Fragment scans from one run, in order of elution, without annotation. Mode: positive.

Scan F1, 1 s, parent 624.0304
477.987   5%
540.005   13%
558.014   5%
622.028   100%

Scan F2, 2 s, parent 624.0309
477.987   5%
540.004   13%
558.015   5%
622.028   100%

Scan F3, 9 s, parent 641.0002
166.957   15%
352.018   16%
371.977   14%
391.464   15%
413.981   14%
542.000   14%
582.010   35%
602.017   100%
603.024   36%
640.996   19%

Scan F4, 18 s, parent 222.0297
104.108   100%
105.109   10%
107.049   11%
136.933   10%
143.031   11%
161.032   11%
163.983   11%
170.999   12%
198.911   11%
206.976   10%

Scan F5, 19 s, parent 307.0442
116.019   24%
130.050   48%
131.046   26%
142.031   100%
153.065   22%
162.024   39%
177.030   41%
184.071   22%
185.037   43%
231.047   42%

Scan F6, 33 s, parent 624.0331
477.988   6%
540.005   15%
558.016   4%
622.029   100%

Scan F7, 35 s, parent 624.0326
477.988   5%
540.004   13%
558.014   5%
622.028   100%

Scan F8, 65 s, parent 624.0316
477.988   5%
540.005   12%
558.015   5%
622.029   100%

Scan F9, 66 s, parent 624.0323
393.970   4%
477.986   6%
540.004   13%
558.014   4%
622.028   100%

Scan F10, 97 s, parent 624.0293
477.987   5%
540.004   13%
558.014   4%
622.028   100%

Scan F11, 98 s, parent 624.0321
477.988   4%
540.003   14%
558.016   4%
622.028   100%

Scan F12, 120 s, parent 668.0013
455.990   8%
478.005   6%
496.608   5%
539.988   14%
561.681   5%
577.238   7%
595.979   5%
622.029   100%
623.027   27%
624.016   10%

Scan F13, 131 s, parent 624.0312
393.969   4%
477.989   5%
540.004   13%
558.014   5%
622.028   100%

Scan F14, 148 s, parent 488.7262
120.082   100%
140.080   18%
159.089   16%
175.117   22%
244.089   20%
255.147   42%
272.172   16%
326.180   24%
343.216   43%
458.234   47%

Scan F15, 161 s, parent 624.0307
477.987   5%
540.006   15%
558.014   4%
622.029   100%

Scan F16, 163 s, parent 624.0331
477.987   5%
540.005   14%
558.015   5%
622.029   100%

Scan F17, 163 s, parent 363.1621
120.084   13%
149.079   13%
169.067   12%
195.102   19%
285.150   12%
305.153   47%
317.175   18%
345.235   12%
353.201   14%
363.161   100%

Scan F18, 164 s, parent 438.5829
129.102   100%
169.095   28%
173.127   34%
185.094   38%
185.162   79%
216.101   41%
238.117   27%
284.126   41%
289.183   30%
309.152   43%

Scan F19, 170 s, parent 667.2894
120.083   10%
334.141   9%
420.154   8%
502.582   9%
540.008   11%
558.026   12%
582.018   8%
622.027   100%
623.028   15%
624.481   9%

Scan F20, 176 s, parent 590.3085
129.102   100%
130.086   21%
147.116   21%
183.147   25%
185.090   28%
212.101   28%
240.132   27%
387.189   23%
442.221   27%
471.733   22%

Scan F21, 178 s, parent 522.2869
129.104   52%
141.100   22%
157.097   29%
185.091   20%
185.165   100%
213.157   50%
284.122   29%
371.155   22%
372.697   35%
412.219   25%

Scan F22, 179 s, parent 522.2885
129.103   38%
157.097   27%
185.092   18%
185.164   100%
213.159   52%
244.128   33%
284.123   33%
372.695   34%
373.199   18%
412.216   17%

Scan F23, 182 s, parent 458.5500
110.071   58%
136.077   73%
155.079   48%
166.062   30%
175.119   58%
181.107   35%
192.076   41%
209.101   100%
337.157   32%
417.238   41%

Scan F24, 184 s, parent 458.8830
110.070   39%
136.075   45%
173.091   30%
175.117   32%
181.109   44%
192.075   23%
209.103   100%
210.107   25%
304.162   27%
417.243   35%

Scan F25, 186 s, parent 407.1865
124.994   8%
129.106   19%
159.090   8%
229.136   10%
232.155   9%
337.205   12%
339.225   12%
349.184   43%
359.239   10%
407.186   100%

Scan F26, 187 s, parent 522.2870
129.103   100%
157.098   26%
185.088   29%
185.163   27%
212.138   35%
213.088   29%
213.161   26%
240.135   39%
247.101   23%
258.147   27%

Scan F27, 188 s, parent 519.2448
127.091   35%
129.101   100%
169.095   31%
196.057   31%
213.125   31%
216.132   40%
231.097   33%
247.109   48%
258.142   42%
265.114   47%

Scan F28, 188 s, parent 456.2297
156.077   100%
159.075   53%
187.071   32%
188.102   32%
197.123   29%
201.089   30%
209.099   49%
216.098   32%
227.111   40%
287.133   46%

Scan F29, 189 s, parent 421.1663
132.079   12%
136.991   11%
147.113   10%
152.061   13%
159.082   10%
199.072   17%
305.160   22%
363.162   51%
364.164   21%
421.166   100%

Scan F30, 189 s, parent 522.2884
110.069   23%
128.120   23%
129.102   100%
136.072   24%
147.116   24%
169.129   24%
187.081   23%
240.137   46%
244.130   23%
258.144   25%

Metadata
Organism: Homo sapiens
Mass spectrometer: maXis
Preparation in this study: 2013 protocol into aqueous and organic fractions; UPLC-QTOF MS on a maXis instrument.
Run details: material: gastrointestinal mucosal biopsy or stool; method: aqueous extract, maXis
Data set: Human dataset
Keywords: Human, Gastrointestinal tract
Repository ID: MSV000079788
